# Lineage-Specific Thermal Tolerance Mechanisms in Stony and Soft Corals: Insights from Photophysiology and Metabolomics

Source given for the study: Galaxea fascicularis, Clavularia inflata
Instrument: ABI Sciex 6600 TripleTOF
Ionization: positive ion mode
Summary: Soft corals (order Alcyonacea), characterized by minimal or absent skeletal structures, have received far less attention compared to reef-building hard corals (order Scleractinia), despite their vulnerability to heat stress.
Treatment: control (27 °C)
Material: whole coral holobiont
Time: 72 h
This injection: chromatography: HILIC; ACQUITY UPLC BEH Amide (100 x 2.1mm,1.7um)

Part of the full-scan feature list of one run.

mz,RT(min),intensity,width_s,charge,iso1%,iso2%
335.258,0.84,2.2e7,3,1,26,-
718.531,0.86,5.6e7,3,1,39,12
377.305,0.87,1.3e8,5,1,27,4
411.311,0.87,1.1e8,3,1,27,4
289.139,0.87,5.2e7,3,1,13,-
271.129,0.87,2.2e7,3,-,-,-
395.316,0.88,6.3e7,5,1,25,4
762.558,0.90,3.9e7,4,1,41,11
383.279,0.92,2.0e8,4,1,24,4
381.300,0.92,4.5e7,5,1,23,7
358.161,0.92,4.0e7,6,1,18,-
257.113,0.92,3.1e7,4,1,12,-
277.180,0.92,1.9e7,4,1,19,-
349.274,0.93,1.6e8,6,1,26,3
275.124,0.93,1.1e8,4,1,12,-
367.284,0.94,9.0e7,6,1,24,4
806.584,0.94,2.7e7,4,1,41,14
319.150,0.94,2.1e7,5,1,14,-
395.145,0.97,2.1e7,4,1,17,-
157.061,0.98,2.4e7,7,1,8,-
281.013,0.98,1.6e7,5,1,12,95
203.103,0.99,1.6e8,7,1,9,1
129.066,0.99,4.4e7,7,1,6,-
165.091,0.99,3.3e7,4,1,10,-
246.097,1.01,5.8e7,5,1,11,-
411.311,1.02,6.2e7,5,1,28,5
282.120,1.02,2.4e7,7,1,10,-
383.279,1.10,1.1e8,5,1,23,3
291.229,1.10,7.9e7,7,1,15,-
478.348,1.10,1.6e7,5,2,49,-
264.218,1.10,1.6e7,7,1,16,-
349.274,1.12,8.2e7,6,1,24,3
766.619,1.12,1.8e7,17,1,53,15
407.292,1.14,1.8e8,7,1,24,4
330.337,1.14,7.7e7,7,1,21,3
424.319,1.14,3.0e7,7,1,23,4
98.984,1.14,3.0e7,7,-,-,-
526.203,1.14,2.0e7,8,1,26,-
393.277,1.16,3.5e7,7,1,19,3
500.361,1.16,1.8e7,5,2,51,-
302.305,1.18,6.6e7,7,1,20,2
379.261,1.18,1.7e7,7,1,21,-
522.374,1.24,1.6e7,6,2,62,-
274.274,1.26,5.7e8,7,1,17,1
598.429,1.27,1.9e7,11,1,32,7
386.399,1.28,2.3e7,7,1,26,-
318.300,1.29,1.2e8,7,1,19,2
362.327,1.29,1.8e7,8,1,24,-
372.384,1.30,3.8e8,8,1,26,4
358.368,1.32,2.1e8,7,1,24,3
344.352,1.36,2.4e8,7,1,24,3
246.243,1.36,2.8e7,6,1,14,-
570.398,1.39,3.4e7,13,-,-,-
548.416,1.42,1.8e7,13,1,35,7
872.603,1.51,7.0e7,24,1,62,22
505.340,1.51,1.6e7,13,1,30,-
218.211,1.54,2.3e7,5,1,11,-
401.156,1.55,3.6e7,16,1,18,4
371.219,1.57,3.2e7,11,1,22,-
349.237,1.62,7.7e7,8,1,25,-
83.060,1.62,2.3e7,101,1,5,-
351.253,1.63,7.8e7,8,1,23,2
528.317,1.63,2.3e7,8,1,33,-
257.190,1.63,2.3e7,8,1,20,-
259.206,1.63,1.7e7,9,1,20,-
367.284,1.70,1.8e7,6,1,26,-
546.400,1.74,3.5e7,7,1,31,-
568.382,1.74,2.1e7,6,1,31,-
118.123,1.89,2.4e7,2,-,-,-
533.272,1.89,1.7e7,7,1,29,-
349.237,1.90,7.4e7,6,1,24,-
257.190,1.90,2.4e7,6,1,20,-
528.317,1.90,1.8e7,6,1,31,-
800.603,1.91,3.7e8,17,1,53,16
766.618,1.91,3.6e7,7,1,50,12
351.253,1.91,2.8e7,6,1,25,-
88.956,1.91,1.6e7,15,-,-,-
119.126,1.92,1.8e7,3,-,-,-
768.590,1.93,6.0e7,23,1,52,15
598.429,1.93,3.9e7,8,1,34,8
100.112,1.95,3.9e7,5,1,8,-
576.447,1.96,2.6e7,7,1,36,8
242.117,1.96,1.7e7,8,-,-,-
198.079,1.97,2.0e9,8,1,6,4
609.250,1.98,1.9e7,7,1,23,14
118.123,1.99,5.0e8,8,1,0,-
315.195,1.99,2.1e8,7,1,15,4
220.061,1.99,7.2e7,10,1,7,6
100.112,1.99,3.8e7,6,-,-,-
614.206,1.99,3.4e7,9,1,23,15
119.126,1.99,3.2e7,7,1,4,-
417.133,1.99,2.8e7,9,1,13,8
236.035,2.01,2.7e7,10,1,8,-
401.158,2.01,2.0e7,9,1,21,-
204.087,2.03,2.1e8,9,1,9,1
138.055,2.03,6.9e7,9,1,8,-
548.416,2.03,6.6e7,5,1,35,8
186.076,2.03,5.6e7,10,1,9,-
84.044,2.03,4.8e7,10,1,5,-
126.055,2.03,4.8e7,9,1,7,-
154.053,2.03,2.6e7,6,1,5,8
136.087,2.03,1.9e7,26,1,8,-
144.066,2.03,1.8e7,9,-,-,-
710.557,2.03,1.7e7,5,1,51,14
570.398,2.04,9.9e7,5,1,34,6
812.616,2.08,2.2e7,10,1,55,-
361.244,2.13,6.5e7,11,1,21,-
828.611,2.16,2.5e7,13,1,51,14
732.613,2.18,2.0e7,13,1,48,-
705.586,2.19,1.8e7,12,-,-,-
939.547,2.21,4.6e7,3,1,78,39
522.379,2.28,2.1e7,4,1,31,-
878.568,2.29,5.7e7,4,1,58,20
256.300,2.30,8.4e7,3,1,19,-
872.602,2.31,3.0e8,3,1,61,21
496.363,2.34,5.2e7,4,1,32,-
228.268,2.35,6.7e7,3,1,16,-
88.514,2.35,3.1e7,3,-,-,-
794.605,2.36,4.1e7,7,1,55,-
810.638,2.36,2.0e7,5,1,53,-
796.621,2.37,9.3e8,5,1,51,15
184.073,2.37,4.3e7,6,1,6,-
818.603,2.37,3.5e7,5,1,47,12
782.605,2.38,2.0e8,5,1,52,15
820.571,2.38,4.8e7,3,1,56,-
752.557,2.38,3.2e7,6,1,49,-
808.621,2.38,1.6e7,6,1,57,-
768.589,2.39,1.7e8,5,1,48,14
800.603,2.40,1.1e9,4,1,55,16
88.956,2.40,5.2e7,4,-,-,-
89.068,2.40,2.9e7,4,-,-,-
810.598,2.42,3.0e7,3,1,40,-
772.572,2.42,2.0e7,3,1,47,-
826.593,2.42,1.7e7,3,1,47,-
454.364,2.45,2.2e7,3,1,31,-
812.616,2.47,5.7e7,3,1,55,-
758.629,2.48,2.8e7,7,1,57,-
760.645,2.48,2.3e7,6,1,44,16
744.615,2.48,1.7e7,7,1,51,-
746.629,2.48,1.6e7,6,1,53,-
274.274,2.49,2.4e8,3,1,17,-
732.613,2.49,5.6e7,5,1,46,-
842.588,2.49,2.4e7,3,1,54,-
704.582,2.50,1.1e8,5,1,49,-
730.598,2.50,5.3e7,8,1,51,-
728.581,2.50,2.3e7,7,1,52,-
776.582,2.50,2.1e7,4,1,57,-
828.611,2.51,4.9e7,5,1,50,12
706.597,2.51,4.4e7,7,-,-,-
718.597,2.51,2.9e7,6,1,47,-
692.582,2.52,7.6e7,5,1,46,-
702.567,2.52,7.1e7,7,1,43,-
716.582,2.52,4.5e7,7,1,51,-
286.310,2.52,1.6e7,3,1,23,-
694.597,2.53,8.4e7,6,1,46,-
690.566,2.53,3.1e7,7,1,46,-
714.567,2.53,2.2e7,5,1,49,-
700.550,2.53,1.9e7,7,1,54,-
680.582,2.54,1.4e8,5,1,43,-
678.566,2.54,1.4e8,5,1,45,-
664.552,2.54,7.8e7,5,1,50,-
710.629,2.54,5.5e7,7,1,52,11
708.613,2.54,4.7e7,6,1,44,-
676.550,2.54,3.2e7,8,1,48,-
707.601,2.54,2.1e7,8,-,-,-
722.629,2.54,2.0e7,7,1,43,-
720.613,2.54,1.7e7,7,1,43,-
666.567,2.56,1.7e8,6,1,46,-
696.613,2.56,1.2e8,5,1,46,13
726.566,2.56,2.8e7,4,1,55,-
682.598,2.57,3.5e8,4,1,43,11
648.520,2.57,2.2e7,5,1,40,-
662.536,2.57,1.6e7,5,1,44,-
668.582,2.58,3.8e8,6,1,44,10
650.536,2.58,9.9e7,5,1,44,-
116.107,2.58,3.0e7,2,-,-,-
165.051,2.58,2.6e7,13,-,-,-
140.002,2.58,1.9e7,15,-,-,-
74.287,2.58,1.7e7,5,-,-,-
654.567,2.59,6.1e8,4,1,44,9
652.551,2.59,2.0e8,6,1,46,-
184.064,2.59,1.7e8,5,1,6,6
636.522,2.59,3.8e7,5,1,42,-
688.551,2.59,3.7e7,6,1,48,-
698.535,2.59,2.9e7,3,1,43,-
72.730,2.59,2.9e7,4,-,-,-
71.173,2.59,1.9e7,4,-,-,-
640.551,2.60,4.2e8,5,1,43,10
624.520,2.60,1.0e8,5,1,44,-
104.107,2.60,3.6e7,5,1,7,-
127.087,2.60,1.7e7,15,1,9,-
626.535,2.61,4.9e8,3,1,44,10
196.064,2.61,2.4e8,5,1,6,4
638.536,2.61,2.2e8,5,1,41,-
116.107,2.61,6.4e7,4,1,6,-
674.535,2.61,4.7e7,3,1,41,-
622.504,2.61,2.3e7,4,1,44,-
612.520,2.62,1.2e8,6,1,39,11
776.639,2.62,2.4e7,7,1,49,17
282.191,2.63,1.3e9,3,1,13,2
